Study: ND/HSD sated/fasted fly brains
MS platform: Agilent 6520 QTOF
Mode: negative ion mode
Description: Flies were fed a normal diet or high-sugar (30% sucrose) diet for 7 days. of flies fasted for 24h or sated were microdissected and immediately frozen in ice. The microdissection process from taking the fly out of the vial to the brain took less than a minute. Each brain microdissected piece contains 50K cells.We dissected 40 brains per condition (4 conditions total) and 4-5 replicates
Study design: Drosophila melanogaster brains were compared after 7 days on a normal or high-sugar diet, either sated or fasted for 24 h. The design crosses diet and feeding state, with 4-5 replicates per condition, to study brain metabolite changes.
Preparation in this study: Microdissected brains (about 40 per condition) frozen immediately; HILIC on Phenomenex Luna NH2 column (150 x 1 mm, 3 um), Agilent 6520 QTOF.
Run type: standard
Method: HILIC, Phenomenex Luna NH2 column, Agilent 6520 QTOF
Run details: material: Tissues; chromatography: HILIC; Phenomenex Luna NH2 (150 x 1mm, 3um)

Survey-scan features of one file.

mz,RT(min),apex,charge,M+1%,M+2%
135.970,13.76,5.3e2,-,-,-
285.103,13.77,8.9e2,-,-,-
370.861,13.77,6.9e2,-,-,-
120.039,13.77,5.6e2,-,-,-
129.090,13.77,5.4e2,-,-,-
1030.011,13.79,1.0e3,-,-,-
807.989,13.79,6.2e2,-,-,-
217.002,13.81,9.9e2,-,-,-
285.046,13.81,6.3e2,-,-,-
199.170,13.81,6.2e2,-,-,-
294.886,13.81,5.6e2,-,-,-
208.069,13.82,6.5e2,-,-,-
366.884,13.84,7.1e2,-,-,-
177.037,13.84,6.9e2,-,-,-
330.904,13.86,6.5e2,-,-,-
364.889,13.87,1.2e3,-,-,-
171.139,13.87,9.3e2,-,-,-
135.971,13.89,7.0e2,-,-,-
150.942,13.91,7.5e2,-,-,-
370.867,13.91,7.0e2,-,-,-
137.936,13.92,8.2e2,-,-,-
174.059,13.92,6.5e2,-,-,-
176.044,13.94,9.5e2,-,-,-
285.100,13.94,6.9e2,-,-,-
247.042,13.96,1.1e3,-,-,-
192.953,13.96,8.1e2,-,-,-
188.937,13.97,7.6e2,-,-,-
227.200,13.99,6.8e2,-,-,-
254.898,14.01,6.0e2,-,-,-
143.107,14.02,1.2e3,-,-,-
247.045,14.02,9.5e2,-,-,-
171.136,14.04,8.7e2,-,-,-
311.898,14.04,5.4e2,-,-,-
294.887,14.06,6.2e2,-,-,-
196.908,14.07,8.5e2,-,-,-
152.935,14.07,7.8e2,-,-,-
257.925,14.07,5.4e2,-,-,-
220.887,14.09,1.0e3,-,-,-
188.902,14.09,8.3e2,-,-,-
287.910,14.09,6.6e2,-,-,-
396.865,14.09,6.5e2,-,-,-
165.019,14.12,7.6e2,-,-,-
122.966,14.14,6.4e2,-,-,-
370.869,14.16,8.2e2,-,-,-
150.942,14.17,1.1e3,-,-,-
311.901,14.17,6.0e2,-,-,-
233.040,14.17,5.8e2,-,-,-
325.016,14.19,7.5e2,-,-,-
188.937,14.19,7.0e2,-,-,-
193.054,14.21,6.6e2,-,-,-
134.934,14.22,6.2e2,-,-,-
217.002,14.24,8.5e2,-,-,-
152.934,14.24,6.5e2,-,-,-
140.939,14.26,5.9e2,-,-,-
386.821,14.26,5.3e2,-,-,-
370.865,14.27,1.0e3,-,-,-
247.043,14.27,9.0e2,-,-,-
199.171,14.27,6.1e2,-,-,-
230.858,14.27,5.4e2,-,-,-
212.914,14.29,1.0e3,-,-,-
176.926,14.29,8.8e2,-,-,-
152.938,14.29,5.5e2,-,-,-
235.181,14.31,8.3e2,-,-,-
254.901,14.31,6.9e2,-,-,-
199.168,14.31,5.4e2,-,-,-
287.909,14.34,7.9e2,-,-,-
366.883,14.34,7.8e2,-,-,-
176.043,14.36,9.0e2,-,-,-
174.058,14.36,6.2e2,-,-,-
293.893,14.37,8.7e2,-,-,-
198.959,14.39,5.8e2,-,-,-
236.863,14.39,5.4e2,-,-,-
176.928,14.41,9.2e2,-,-,-
214.913,14.42,1.1e3,-,-,-
140.936,14.44,7.1e2,-,-,-
352.858,14.46,9.0e2,-,-,-
230.858,14.46,6.0e2,-,-,-
287.912,14.47,8.3e2,-,-,-
330.900,14.47,7.0e2,-,-,-
150.941,14.49,7.9e2,-,-,-
230.913,14.49,7.4e2,-,-,-
248.871,14.52,9.4e2,-,-,-
396.865,14.54,7.0e2,-,-,-
156.987,14.56,1.3e3,-,-,-
192.953,14.56,1.1e3,-,-,-
270.930,14.57,1.1e3,-,-,-
217.003,14.57,1.1e3,-,-,-
198.953,14.61,6.1e2,-,-,-
193.052,14.61,5.9e2,-,-,-
188.903,14.62,1.1e3,-,-,-
137.935,14.64,7.3e2,-,-,-
330.898,14.64,6.9e2,-,-,-
235.181,14.67,7.9e2,-,-,-
370.870,14.71,8.8e2,-,-,-
230.857,14.71,6.5e2,-,-,-
354.855,14.71,5.4e2,-,-,-
352.860,14.76,1.0e3,-,-,-
311.899,14.76,6.1e2,-,-,-
983.998,14.76,5.9e2,-,-,-
177.038,14.77,6.9e2,-,-,-
